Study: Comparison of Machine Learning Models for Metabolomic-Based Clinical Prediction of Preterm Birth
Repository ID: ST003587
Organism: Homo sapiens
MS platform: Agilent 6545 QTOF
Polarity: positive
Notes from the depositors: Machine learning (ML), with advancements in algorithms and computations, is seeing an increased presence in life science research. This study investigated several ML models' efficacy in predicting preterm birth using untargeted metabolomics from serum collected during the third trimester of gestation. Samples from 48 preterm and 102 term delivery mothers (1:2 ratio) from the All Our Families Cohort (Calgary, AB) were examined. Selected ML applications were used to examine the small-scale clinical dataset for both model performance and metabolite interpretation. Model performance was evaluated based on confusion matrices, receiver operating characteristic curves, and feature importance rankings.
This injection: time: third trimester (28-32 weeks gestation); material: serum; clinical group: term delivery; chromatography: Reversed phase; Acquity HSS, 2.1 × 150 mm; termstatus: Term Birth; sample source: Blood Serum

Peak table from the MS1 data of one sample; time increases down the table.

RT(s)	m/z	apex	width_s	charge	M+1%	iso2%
428	269.135	1.1e3	6	-	-	-
429	389.232	2.9e3	8	2	36	-
429	341.192	2.4e3	5	1	24	-
429	711.448	2.4e3	8	1	27	-
429	668.425	1.1e3	8	-	-	-
429	117.069	7.9e2	4	-	-	-
429	145.065	1.3e3	3	-	-	-
430	411.245	3.4e3	9	2	42	-
430	186.956	8.5e2	50	-	-	-
430	799.500	8.4e2	10	-	-	-
430	142.041	8.1e2	4	-	-	-
430	270.205	5.9e2	4	-	-	-
430	163.075	3.3e3	5	1	14	-
430	205.119	1.6e3	4	-	-	-
430	121.528	6.2e2	3	-	-	-
430	400.254	5.9e2	11	-	-	-
430	209.114	3.3e3	4	1	12	-
430	755.474	1.3e3	10	-	-	-
430	284.960	7.8e2	3	-	-	-
430	295.070	6.8e2	4	-	-	-
431	381.186	1.5e3	4	1	20	-
431	286.957	7.1e2	3	-	-	-
431	433.266	3.2e3	19	-	-	-
431	313.132	2.1e3	4	1	17	-
431	227.059	1.4e3	4	-	-	-
431	294.158	1.0e3	3	-	-	-
431	158.154	2.9e3	3	-	-	-
431	157.070	2.8e3	3	2	18	-
431	571.343	2.4e3	3	1	25	-
431	320.182	2.1e3	3	-	-	-
431	593.327	1.5e3	3	1	28	-
431	382.143	1.1e3	4	-	-	-
431	359.137	1.1e3	3	-	-	-
431	239.163	8.4e2	4	-	-	-
431	125.095	6.8e2	3	-	-	-
431	430.780	6.2e2	10	-	-	-
431	171.101	6.0e2	3	-	-	-
432	301.198	2.9e3	6	1	13	-
432	433.760	1.4e3	9	2	29	-
432	422.267	6.2e2	11	-	-	-
432	373.218	9.0e2	6	-	-	-
432	393.187	7.6e2	5	-	-	-
432	535.286	8.1e2	8	-	-	-
433	626.352	3.4e3	3	1	31	-
433	455.271	2.9e3	10	1	17	-
433	648.334	1.9e3	4	1	33	-
433	311.145	9.2e2	7	-	-	-
433	477.285	2.7e3	9	2	41	-
433	332.653	1.1e3	3	-	-	-
433	324.213	9.2e2	4	-	-	-
433	521.812	8.1e2	9	-	-	-
433	321.166	1.2e3	9	-	-	-
433	421.182	1.0e3	4	-	-	-
433	466.312	9.9e2	4	-	-	-
433	160.544	7.4e2	2	-	-	-
433	444.280	6.2e2	8	2	51	-
433	138.549	6.1e2	2	-	-	-
434	181.086	2.9e3	3	-	-	-
434	223.096	2.6e3	3	1	15	-
434	455.772	1.3e3	9	-	-	-
434	353.193	7.7e2	6	-	-	-
434	285.166	6.7e2	7	-	-	-
434	499.297	1.9e3	10	2	58	-
434	488.299	1.4e3	4	1	28	-
434	263.088	7.5e2	5	-	-	-
435	521.311	1.5e3	9	-	-	-
435	391.207	1.4e3	4	1	25	-
435	543.825	6.5e2	10	2	35	-
435	217.119	2.8e3	4	1	15	-
435	339.177	2.4e3	5	1	15	-
435	266.145	1.7e3	4	2	27	-
435	330.263	1.6e3	3	1	18	-
435	150.072	1.4e3	5	-	-	-
435	313.160	8.9e2	4	-	-	-
435	195.138	6.5e2	7	-	-	-
435	285.071	6.3e2	4	-	-	-
435	112.991	6.1e2	5	-	-	-
435	309.166	3.8e3	4	1	17	-
435	172.028	2.1e3	5	-	-	-
435	293.135	1.9e3	7	-	-	-
435	490.221	1.4e3	3	1	26	-
435	230.144	1.2e3	3	-	-	-
435	358.182	8.3e2	2	-	-	-
435	461.193	6.7e2	8	-	-	-
435	318.075	5.9e2	5	-	-	-
435	364.116	5.8e2	3	-	-	-
436	131.001	4.4e3	5	-	-	-
436	320.100	4.4e3	4	1	12	-
436	521.262	2.0e3	3	1	26	-
436	57.069	1.6e3	4	-	-	-
436	188.000	1.5e3	4	-	-	-
436	109.101	1.2e3	5	-	-	-
436	538.252	1.0e3	3	-	-	-
436	230.644	6.5e2	2	-	-	-
436	127.112	3.6e3	4	1	11	-
436	170.083	1.8e3	5	2	19	-
436	327.140	1.4e3	6	-	-	-
436	246.119	8.1e2	3	-	-	-
436	405.078	7.2e2	4	-	-	-
436	371.098	6.8e2	4	-	-	-
436	388.087	5.9e2	4	-	-	-
436	345.223	3.1e3	10	-	-	-
436	313.096	1.6e3	5	-	-	-
436	543.323	1.2e3	9	-	-	-
436	175.080	8.3e2	6	-	-	-
436	565.337	7.6e2	10	-	-	-
436	248.116	7.5e2	3	-	-	-
436	145.122	6.0e2	4	-	-	-
437	255.115	1.4e3	4	-	-	-
437	208.169	9.9e2	4	-	-	-
437	190.000	7.3e2	5	-	-	-
437	191.104	7.8e2	4	-	-	-
438	499.250	4.8e3	4	1	19	-
438	440.247	7.7e2	8	-	-	-
438	484.273	6.1e2	9	-	-	-
438	462.261	6.9e2	9	-	-	-
438	325.161	6.5e2	11	-	-	-
438	266.179	6.4e2	9	-	-	-
438	386.252	5.9e2	4	-	-	-
439	295.069	9.4e2	3	-	-	-
439	219.098	8.2e2	7	-	-	-
439	219.173	7.9e2	2	-	-	-
439	265.177	4.5e3	7	-	-	-
439	389.249	4.4e3	10	-	-	-
439	247.130	2.3e3	5	-	-	-
439	418.234	7.6e2	9	-	-	-
439	410.288	1.2e3	3	1	39	-
440	255.156	2.5e3	4	-	-	-
440	477.300	1.9e3	9	-	-	-
441	193.119	2.6e3	5	1	16	-
441	157.083	7.9e2	12	-	-	-
441	353.190	6.3e2	13	-	-	-
441	329.194	9.4e2	4	-	-	-
441	165.128	7.1e2	3	-	-	-
441	249.109	2.9e3	10	-	-	-
441	239.127	2.5e3	4	-	-	-
441	163.075	2.0e3	4	-	-	-
441	275.124	1.0e3	5	-	-	-
441	337.198	9.9e2	6	-	-	-
441	434.279	6.9e2	10	-	-	-
441	105.033	6.7e2	3	-	-	-
442	277.138	4.1e3	3	1	12	-
442	159.554	8.2e2	4	-	-	-
442	156.578	8.1e2	4	-	-	-
442	153.554	7.0e2	3	-	-	-
442	355.210	2.6e3	3	1	22	-
442	390.249	2.4e3	4	1	19	-
442	206.088	1.5e3	3	2	26	-
442	69.994	1.1e3	8	-	-	-
442	323.079	1.0e3	3	-	-	-
442	259.129	9.1e2	4	-	-	-
442	355.143	4.1e3	2	1	19	-
442	125.986	3.6e3	8	-	-	-
442	158.962	3.1e3	86	-	-	-
442	210.080	2.9e3	3	-	-	-
442	216.097	2.0e3	3	-	-	-
442	84.959	1.9e3	8	-	-	-
442	90.976	1.8e3	3	-	-	-
442	463.190	1.5e3	3	-	-	-
442	288.921	1.5e3	2	-	-	-
442	391.207	1.5e3	4	1	27	-
442	220.934	1.4e3	2	-	-	-
442	91.504	1.1e3	9	-	-	-
442	215.059	1.1e3	3	-	-	-
442	305.027	1.1e3	2	-	-	-
442	340.178	9.1e2	3	1	30	-
442	214.917	8.7e2	2	-	-	-
442	271.090	7.9e2	3	-	-	-
442	237.040	7.4e2	3	-	-	-
442	177.007	7.2e2	4	-	-	-
443	311.182	2.4e3	5	1	16	-
443	169.053	2.4e3	3	-	-	-
443	337.161	2.3e3	4	-	-	-
443	271.049	1.7e3	3	1	15	-
443	243.055	1.6e3	4	-	-	-
443	226.052	1.3e3	3	-	-	-
443	142.976	1.1e3	7	-	-	-
443	199.180	1.0e3	3	-	-	-
443	231.096	8.5e2	3	-	-	-
443	651.370	8.3e2	4	1	33	-
443	299.151	8.3e2	3	-	-	-
443	256.085	7.4e2	3	-	-	-
443	267.078	6.2e2	3	-	-	-
443	480.180	5.9e2	3	-	-	-
443	334.171	5.8e2	3	-	-	-
443	90.507	2.4e3	50	-	-	-
443	175.071	1.0e3	2	-	-	-
443	221.161	9.6e2	3	-	-	-
443	245.050	6.3e2	3	-	-	-
443	233.113	2.4e3	3	-	-	-
443	158.154	1.5e3	3	-	-	-
444	332.182	4.5e3	3	1	18	-
444	309.128	4.1e3	7	1	14	-
444	402.168	1.4e3	2	1	34	-
444	387.204	1.3e3	2	-	-	-
444	205.143	8.2e2	3	-	-	-
444	87.044	7.0e2	3	-	-	-
444	273.106	6.6e2	6	-	-	-
444	175.080	1.1e3	10	-	-	-
444	342.262	8.5e2	6	-	-	-
444	307.099	1.5e3	3	-	-	-
444	563.244	1.4e3	5	1	37	-
444	605.355	1.1e3	2	1	29	-
444	112.991	8.3e2	9	-	-	-
444	231.125	7.2e2	2	-	-	-
445	263.123	2.3e3	9	-	-	-
445	296.255	7.5e2	5	-	-	-
445	318.166	6.2e2	3	-	-	-
445	371.098	3.1e3	5	1	12	-
445	367.172	2.7e3	4	1	21	-
445	57.069	1.9e3	9	-	-	-
445	606.239	1.0e3	5	-	-	-
445	315.163	9.9e2	4	-	-	-
445	399.184	8.2e2	4	-	-	-
445	191.996	7.1e2	6	-	-	-
445	475.256	1.6e3	5	1	23	-
445	109.101	1.6e3	8	-	-	-
445	246.620	1.5e3	4	-	-	-
445	482.739	1.2e3	4	2	67	-
445	357.192	1.1e3	5	2	42	-
445	145.122	1.0e3	4	-	-	-
445	230.247	7.7e2	5	-	-	-
445	565.353	7.5e2	9	-	-	-
445	367.125	7.1e2	4	-	-	-
446	349.204	4.7e3	4	2	33	-
446	481.274	4.3e3	4	1	20	-
446	240.129	2.9e3	5	2	27	-
446	388.087	2.7e3	5	1	9	-
446	248.117	2.1e3	5	-	-	-
446	356.194	1.8e3	4	2	40	-
446	405.077	1.8e3	6	-	-	-
446	183.069	1.8e3	4	-	-	-
446	365.124	1.7e3	5	-	-	-
446	243.941	1.4e3	4	-	-	-
446	223.048	1.2e3	4	-	-	-
446	140.068	9.2e2	6	-	-	-
446	488.225	9.2e2	4	1	39	-
446	623.229	7.7e2	5	-	-	-
446	453.207	7.5e2	5	-	-	-
446	305.911	7.2e2	5	-	-	-
446	260.931	7.1e2	4	-	-	-
446	589.248	7.0e2	5	-	-	-
446	574.173	6.9e2	5	-	-	-
446	456.075	6.8e2	4	-	-	-
446	259.136	6.7e2	3	-	-	-
446	361.126	6.4e2	5	-	-	-
446	107.966	3.6e3	4	-	-	-
446	188.000	2.5e3	6	-	-	-
446	355.195	1.9e3	4	2	37	-
446	456.283	1.4e3	4	2	46	-
446	257.106	1.4e3	5	1	22	-
446	366.181	1.1e3	5	-	-	-
446	321.084	8.9e2	5	-	-	-
446	352.198	7.8e2	3	-	-	-
446	401.219	6.8e2	5	-	-	-
446	277.921	6.6e2	4	-	-	-
446	525.254	6.1e2	4	-	-	-
446	247.120	4.1e3	5	2	38	-
446	230.144	3.1e3	5	2	37	-
446	190.000	1.9e3	7	-	-	-
446	512.203	1.5e3	5	1	28	-
446	369.188	1.1e3	7	2	26	-
446	511.233	8.8e2	4	-	-	-
446	231.143	7.5e2	6	-	-	-
446	376.184	7.3e2	4	-	-	-
447	325.092	1.5e3	5	-	-	-
447	373.663	1.2e3	5	2	59	-
447	350.217	1.0e3	3	2	38	-
447	364.117	8.3e2	7	-	-	-
447	276.156	1.7e3	4	-	-	-
447	319.082	1.1e3	6	-	-	-
448	245.114	2.8e3	4	-	-	-
448	349.157	1.9e3	6	-	-	-
448	129.057	7.5e2	9	-	-	-
448	150.072	2.9e3	9	2	19	-
448	313.197	2.8e3	6	1	16	-
449	392.729	1.6e3	4	2	53	-
449	310.200	1.4e3	3	-	-	-
449	409.182	1.1e3	5	-	-	-
449	315.177	1.0e3	7	-	-	-
449	185.154	5.9e2	5	-	-	-
449	172.028	2.3e3	9	-	-	-
449	170.083	2.3e3	10	-	-	-
449	290.268	1.2e3	4	-	-	-
449	292.190	1.1e3	4	-	-	-
449	313.096	8.2e2	9	-	-	-
449	155.107	7.4e2	4	-	-	-
449	385.183	6.8e2	7	-	-	-
449	303.155	6.3e2	4	-	-	-
449	289.139	6.0e2	6	-	-	-
449	280.188	5.9e2	3	-	-	-
449	281.135	1.8e3	6	1	18	-
449	318.075	1.4e3	9	-	-	-
450	293.135	4.0e3	4	1	15	-
450	259.129	1.4e3	4	-	-	-
450	150.091	7.0e2	4	-	-	-
450	211.169	7.0e2	5	-	-	-
450	365.156	7.1e2	7	-	-	-
450	235.130	1.1e3	12	-	-	-
450	359.202	1.0e3	6	-	-	-
450	261.145	1.0e3	9	-	-	-
451	217.120	2.2e3	4	1	14	-
451	311.146	1.5e3	5	-	-	-
451	293.171	2.2e3	8	1	17	-
451	211.131	1.9e3	5	-	-	-
451	243.158	1.1e3	3	-	-	-
451	403.229	9.5e2	7	-	-	-
451	163.112	9.5e2	4	-	-	-
451	277.141	1.7e3	6	1	19	-
451	247.128	1.4e3	4	-	-	-
451	205.119	6.1e2	5	-	-	-
452	295.187	3.1e3	3	-	-	-
452	233.106	1.9e3	4	1	17	-
453	462.780	1.6e3	9	-	-	-
453	473.301	7.0e2	9	-	-	-
453	506.305	2.8e3	9	-	-	-
453	572.344	1.3e3	8	2	56	-
453	212.088	9.7e2	4	-	-	-
453	451.287	7.2e2	9	-	-	-
453	429.274	7.1e2	11	-	-	-
453	309.143	6.8e2	6	-	-	-
453	305.135	6.4e2	11	-	-	-
453	495.314	5.9e2	10	-	-	-
454	440.266	3.9e3	9	2	39	-
454	367.210	2.5e3	4	1	19	-
454	528.318	2.1e3	9	2	57	-
454	295.151	2.1e3	5	1	18	-
454	769.490	1.1e3	10	-	-	-
454	232.601	1.0e3	3	-	-	-
454	206.151	7.8e2	4	-	-	-
454	813.516	7.7e2	9	1	40	-
454	402.247	6.2e2	3	-	-	-
454	459.801	5.8e2	11	-	-	-
454	393.187	3.4e3	4	1	19	-
454	418.252	3.0e3	9	1	18	-
454	725.464	1.5e3	10	-	-	-
454	244.263	7.7e2	4	-	-	-
454	503.827	6.7e2	8	-	-	-
454	682.440	6.7e2	8	-	-	-
454	506.807	1.3e3	10	-	-	-
454	637.411	1.2e3	10	-	-	-
454	594.357	9.3e2	9	2	59	-
455	219.135	1.0e3	6	-	-	-
455	259.093	2.0e3	4	-	-	-
455	681.438	1.6e3	9	-	-	-
455	550.331	1.6e3	10	2	62	-
455	374.226	1.5e3	8	2	40	-
455	593.385	8.3e2	9	1	36	-
455	462.279	3.2e3	10	1	17	-
455	396.240	2.7e3	9	2	41	-
455	302.214	1.9e3	3	-	-	-
455	418.754	1.3e3	9	-	-	-
455	410.288	8.7e2	3	-	-	-
455	616.370	6.3e2	9	2	68	-
456	484.292	2.9e3	10	2	52	-
456	405.250	8.1e2	3	-	-	-
456	239.161	6.0e2	5	-	-	-
457	423.197	2.0e3	5	1	22	-
457	136.059	5.8e2	3	-	-	-
457	239.125	1.5e3	5	-	-	-
457	185.154	6.3e2	3	-	-	-
457	289.176	5.9e2	4	-	-	-
458	491.281	8.0e2	13	-	-	-
459	409.218	2.2e3	5	1	22	-
459	335.182	1.6e3	5	-	-	-
459	172.169	1.1e3	4	-	-	-
459	469.268	6.4e2	13	-	-	-
459	68.993	1.3e3	52	-	-	-
459	304.284	7.4e2	4	-	-	-
460	288.289	1.1e3	3	-	-	-
460	133.557	6.2e2	4	-	-	-
460	249.109	8.8e2	4	-	-	-
460	535.308	6.1e2	11	2	50	-
461	244.263	3.0e3	3	1	15	-
461	98.096	2.1e3	3	-	-	-
461	307.150	2.6e3	4	1	14	-
461	447.255	8.7e2	16	1	34	-
461	425.242	7.3e2	11	-	-	-
462	267.156	1.2e3	7	-	-	-
462	315.215	1.1e3	6	-	-	-
462	344.278	1.3e3	4	-	-	-
462	289.142	1.3e3	4	-	-	-
462	513.295	6.5e2	9	2	46	-
462	206.117	2.6e3	4	-	-	-
462	181.122	1.0e3	4	-	-	-
463	203.104	1.8e3	4	-	-	-
463	241.177	6.1e2	4	-	-	-
463	519.291	2.2e3	3	1	35	-
463	288.645	1.2e3	4	-	-	-
463	541.273	9.2e2	4	1	32	-
463	343.294	7.9e2	4	-	-	-
463	274.022	6.4e2	3	-	-	-
463	231.062	4.2e3	3	-	-	-
463	163.038	1.5e3	4	-	-	-
463	395.202	8.6e2	5	-	-	-
463	303.267	7.8e2	4	-	-	-
464	268.187	3.7e3	8	1	15	-
464	259.093	4.6e3	4	1	14	-
464	297.130	1.1e3	5	-	-	-
464	471.218	6.5e2	4	-	-	-
